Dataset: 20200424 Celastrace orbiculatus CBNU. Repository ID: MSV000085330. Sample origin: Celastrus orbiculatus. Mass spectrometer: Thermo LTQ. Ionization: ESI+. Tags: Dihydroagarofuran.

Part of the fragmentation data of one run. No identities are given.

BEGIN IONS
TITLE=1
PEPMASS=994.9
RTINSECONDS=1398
945.8 20
927.8 89
927.1 16
909.9 85
731.7 12
713.7 41
657.6 99
653.5 9
639.6 100
621.6 54
603.6 12
595.6 12
577.6 11
513.4 16
481.5 9
479.5 9
449.4 39
443.4 15
END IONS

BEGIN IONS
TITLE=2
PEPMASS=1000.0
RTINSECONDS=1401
982.9 40
981.9 100
967.9 3
957.0 6
956.0 15
950.9 3
949.9 6
729.7 5
END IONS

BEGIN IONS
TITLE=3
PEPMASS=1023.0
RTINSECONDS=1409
973.8 7
955.7 78
937.8 67
919.5 10
741.7 49
671.7 16
657.5 100
639.6 95
635.3 8
621.7 45
603.7 11
595.6 11
495.6 7
469.3 7
455.3 7
449.3 43
443.5 9
431.2 11
END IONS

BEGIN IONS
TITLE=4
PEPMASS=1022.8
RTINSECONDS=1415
973.7 13
955.8 100
937.8 67
741.7 39
671.5 10
657.7 68
639.5 62
629.5 4
621.5 40
595.7 5
531.5 4
451.3 5
449.3 30
443.3 9
431.4 9
429.3 9
389.6 5
331.2 5
END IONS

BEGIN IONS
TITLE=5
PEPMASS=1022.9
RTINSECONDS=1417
973.8 10
955.9 82
937.8 67
919.7 7
741.7 68
689.7 7
671.5 11
657.5 100
653.7 16
639.6 83
621.6 52
531.4 12
513.5 6
497.4 11
449.4 49
443.3 9
431.3 9
387.3 8
END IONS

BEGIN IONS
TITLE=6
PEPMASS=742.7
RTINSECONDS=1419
693.6 3
689.7 2
675.5 62
657.5 100
639.5 21
621.4 4
531.4 4
461.5 15
449.3 27
447.4 3
429.4 4
407.4 3
END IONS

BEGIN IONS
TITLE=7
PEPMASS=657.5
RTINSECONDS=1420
639.6 100
621.6 40
613.6 13
603.6 10
595.6 11
577.6 12
497.5 8
479.4 10
449.2 9
443.4 11
429.3 8
411.5 5
387.4 6
347.3 5
341.4 7
301.2 6
265.4 7
263.2 7
END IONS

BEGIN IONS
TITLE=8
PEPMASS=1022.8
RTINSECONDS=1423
955.8 92
937.8 72
759.8 9
741.7 58
689.6 8
671.5 12
657.6 91
653.6 18
639.5 100
629.5 7
621.5 36
603.6 12
531.5 6
515.4 9
513.6 7
449.4 47
443.4 7
431.4 7
END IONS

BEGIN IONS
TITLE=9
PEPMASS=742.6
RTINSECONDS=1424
693.6 3
675.6 55
657.6 100
639.6 18
621.6 5
531.4 4
461.4 13
449.4 29
447.3 2
443.5 3
407.4 3
END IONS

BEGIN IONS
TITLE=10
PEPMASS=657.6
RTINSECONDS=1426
639.5 100
621.6 25
613.7 9
603.6 5
595.7 9
577.7 6
515.5 5
497.4 16
469.4 11
451.4 8
449.4 8
443.5 5
431.4 5
429.4 8
389.4 7
387.3 5
331.3 4
265.2 11
END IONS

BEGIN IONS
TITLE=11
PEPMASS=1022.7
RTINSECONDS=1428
973.9 8
955.8 91
937.7 73
919.7 6
741.7 51
671.6 11
657.6 100
653.5 10
639.6 71
621.6 43
603.6 7
577.6 5
531.3 6
515.4 9
497.4 7
449.3 47
443.4 7
429.5 7
END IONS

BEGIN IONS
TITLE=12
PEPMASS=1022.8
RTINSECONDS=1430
973.8 8
955.7 100
937.8 79
919.7 5
741.6 50
671.5 14
657.6 90
653.6 10
639.5 76
621.5 45
603.6 6
515.5 8
449.4 44
443.5 7
431.4 6
429.3 8
425.4 6
331.4 6
END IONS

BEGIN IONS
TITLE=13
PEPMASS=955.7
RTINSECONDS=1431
937.8 100
919.6 3
772.1 4
741.6 31
653.8 5
639.5 23
635.6 3
621.7 8
603.5 6
565.7 3
515.3 4
497.7 4
473.7 4
451.5 3
443.6 5
425.6 3
405.7 3
333.5 2
END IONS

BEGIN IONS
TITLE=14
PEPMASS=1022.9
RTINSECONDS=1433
973.8 11
955.7 93
937.8 81
927.7 7
741.7 47
671.6 10
657.5 100
653.6 8
639.5 86
621.6 46
595.7 7
531.4 9
515.4 10
513.4 6
449.4 48
443.4 9
431.3 9
425.4 7
END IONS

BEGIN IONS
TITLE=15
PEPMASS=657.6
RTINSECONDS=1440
639.6 100
621.6 20
613.5 5
603.6 4
595.8 5
577.6 4
565.4 3
469.6 5
449.4 12
443.4 4
429.5 4
425.5 4
411.4 4
389.3 3
387.2 4
353.3 4
269.1 3
235.3 4
END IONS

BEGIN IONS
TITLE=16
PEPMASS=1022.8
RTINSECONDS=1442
973.7 11
955.7 97
937.8 76
927.8 7
741.6 50
671.6 13
657.6 100
653.7 8
639.5 87
635.7 6
621.5 42
603.5 7
595.5 5
515.4 8
449.3 46
443.4 7
431.4 5
429.4 7
END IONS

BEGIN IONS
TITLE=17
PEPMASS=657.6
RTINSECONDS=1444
639.6 100
621.6 26
613.7 10
603.7 6
585.6 4
583.7 5
565.5 4
556.0 3
449.4 10
443.4 11
429.3 7
425.5 4
411.5 6
371.5 3
331.4 6
311.1 4
303.3 4
257.3 3
END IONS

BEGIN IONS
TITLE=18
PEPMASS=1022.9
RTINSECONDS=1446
973.8 14
955.7 96
937.8 79
741.7 51
671.6 12
657.5 100
653.5 13
639.6 90
621.6 51
603.6 7
577.6 5
531.4 7
515.4 11
449.4 54
443.4 7
431.5 7
429.5 8
425.3 6
END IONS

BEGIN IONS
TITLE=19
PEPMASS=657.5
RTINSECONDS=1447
639.5 100
621.7 23
613.6 6
595.7 4
531.4 3
487.5 3
469.6 3
463.5 3
451.5 4
449.4 7
443.5 11
429.6 10
413.3 4
407.4 3
331.3 6
323.4 6
249.2 3
235.1 3
END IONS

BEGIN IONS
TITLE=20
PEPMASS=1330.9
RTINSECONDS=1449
1330.9 100
1312.9 10
1311.9 5
1263.7 6
1245.9 56
1245.1 11
1244.3 1
1227.9 2
993.8 2
975.7 8
957.6 3
891.7 1
639.6 2
621.4 1
END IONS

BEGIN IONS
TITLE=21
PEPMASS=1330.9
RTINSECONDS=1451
1330.9 100
1313.0 9
1312.4 2
1263.9 13
1245.9 96
1227.9 4
993.7 3
975.8 12
957.7 6
621.7 3
END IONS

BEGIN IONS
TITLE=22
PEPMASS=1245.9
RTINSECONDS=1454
1245.9 100
1228.0 18
975.9 14
957.6 22
939.9 25
921.8 9
909.8 19
891.7 71
877.8 10
833.7 4
793.6 3
639.6 17
621.5 56
603.6 32
585.7 6
577.7 16
559.6 9
479.5 4
END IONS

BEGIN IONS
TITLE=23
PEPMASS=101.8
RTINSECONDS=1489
101.9 2
99.2 10
90.3 100
81.4 87
END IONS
